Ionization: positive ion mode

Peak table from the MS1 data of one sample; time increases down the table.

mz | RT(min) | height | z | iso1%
744.749 | 16.65 | 1.5e1 | - | -
506.473 | 16.65 | 1.4e1 | - | -
724.702 | 16.65 | 1.1e1 | - | -
630.607 | 16.66 | 4.1e1 | - | -
563.543 | 16.67 | 2.5e1 | - | -
586.517 | 16.67 | 1.4e1 | - | -
783.591 | 16.68 | 4.4e1 | - | -
406.345 | 16.68 | 1.7e1 | - | -
170.106 | 16.68 | 1.6e1 | - | -
713.689 | 16.68 | 1.0e1 | - | -
536.516 | 16.68 | 2.4e1 | - | -
526.551 | 16.68 | 2.3e1 | - | -
539.537 | 16.68 | 2.2e1 | - | -
702.699 | 16.68 | 1.7e1 | - | -
443.350 | 16.68 | 1.5e1 | - | -
142.099 | 16.68 | 1.3e1 | - | -
136.030 | 16.68 | 1.2e1 | - | -
229.142 | 16.68 | 1.0e1 | - | -
642.599 | 16.69 | 2.7e1 | - | -
639.667 | 16.69 | 2.1e1 | - | -
656.612 | 16.69 | 2.1e1 | - | -
547.505 | 16.69 | 2.0e1 | - | -
105.961 | 16.69 | 1.5e1 | - | -
603.577 | 16.70 | 2.7e1 | - | -
704.706 | 16.70 | 2.2e1 | - | -
571.496 | 16.70 | 1.7e1 | - | -
582.598 | 16.71 | 4.1e1 | - | -
510.513 | 16.71 | 2.1e1 | - | -
523.503 | 16.71 | 2.0e1 | - | -
625.643 | 16.71 | 1.6e1 | - | -
528.461 | 16.71 | 9.8e0 | - | -
182.967 | 16.71 | 5.1e0 | - | -
102.134 | 16.72 | 4.2e1 | - | -
554.566 | 16.72 | 3.7e1 | - | -
631.607 | 16.72 | 3.0e1 | - | -
567.582 | 16.72 | 2.4e1 | - | -
553.578 | 16.72 | 1.8e1 | - | -
599.538 | 16.72 | 1.8e1 | - | -
124.089 | 16.72 | 1.0e1 | - | -
927.264 | 16.72 | 1.0e1 | - | -
100.511 | 16.72 | 9.1e0 | - | -
141.959 | 16.72 | 7.1e0 | - | -
146.986 | 16.73 | 4.5e1 | - | -
622.621 | 16.73 | 4.2e1 | - | -
581.592 | 16.73 | 3.5e1 | - | -
359.245 | 16.73 | 1.2e1 | - | -
602.570 | 16.73 | 3.2e1 | - | -
692.705 | 16.73 | 2.4e1 | - | -
647.627 | 16.73 | 2.1e1 | - | -
615.565 | 16.73 | 2.0e1 | - | -
184.990 | 16.73 | 1.6e1 | - | -
530.466 | 16.73 | 1.0e1 | - | -
140.000 | 16.73 | 8.1e0 | - | -
604.585 | 16.74 | 4.1e1 | - | -
660.647 | 16.74 | 3.1e1 | - | -
588.547 | 16.74 | 2.9e1 | - | -
540.562 | 16.74 | 2.9e1 | - | -
551.543 | 16.74 | 2.6e1 | - | -
609.619 | 16.74 | 2.6e1 | - | -
574.529 | 16.74 | 2.6e1 | - | -
526.540 | 16.74 | 2.5e1 | - | -
661.642 | 16.74 | 2.3e1 | - | -
535.520 | 16.74 | 1.8e1 | - | -
498.504 | 16.74 | 1.3e1 | - | -
740.700 | 16.74 | 8.5e0 | - | -
596.619 | 16.75 | 3.7e1 | - | -
548.526 | 16.75 | 2.8e1 | - | -
591.567 | 16.75 | 2.8e1 | - | -
557.480 | 16.75 | 1.6e1 | - | -
484.500 | 16.75 | 1.5e1 | - | -
147.938 | 16.75 | 1.1e1 | - | -
620.620 | 16.76 | 4.5e1 | - | -
538.533 | 16.76 | 3.5e1 | - | -
549.520 | 16.76 | 2.9e1 | - | -
603.559 | 16.76 | 2.8e1 | - | -
635.625 | 16.76 | 2.6e1 | - | -
102.096 | 16.76 | 2.2e1 | - | -
686.651 | 16.76 | 2.0e1 | - | -
645.607 | 16.76 | 1.8e1 | - | -
637.647 | 16.77 | 3.1e1 | - | -
526.526 | 16.77 | 3.0e1 | - | -
617.580 | 16.77 | 2.7e1 | - | -
585.525 | 16.77 | 1.8e1 | - | -
549.511 | 16.77 | 1.8e1 | - | -
167.039 | 16.77 | 1.2e1 | - | -
636.638 | 16.78 | 4.3e1 | - | -
568.593 | 16.78 | 4.0e1 | - | -
550.188 | 16.78 | 2.8e1 | - | -
562.533 | 16.78 | 2.8e1 | - | -
561.525 | 16.78 | 2.5e1 | - | -
586.553 | 16.79 | 2.9e1 | - | -
623.635 | 16.79 | 2.8e1 | - | -
560.530 | 16.79 | 2.6e1 | - | -
542.566 | 16.79 | 2.0e1 | - | -
539.176 | 16.79 | 2.0e1 | - | -
542.133 | 16.79 | 1.9e1 | - | -
506.488 | 16.79 | 1.6e1 | - | -
543.128 | 16.79 | 1.5e1 | - | -
185.125 | 16.79 | 7.2e0 | - | -
581.581 | 16.79 | 2.8e1 | - | -
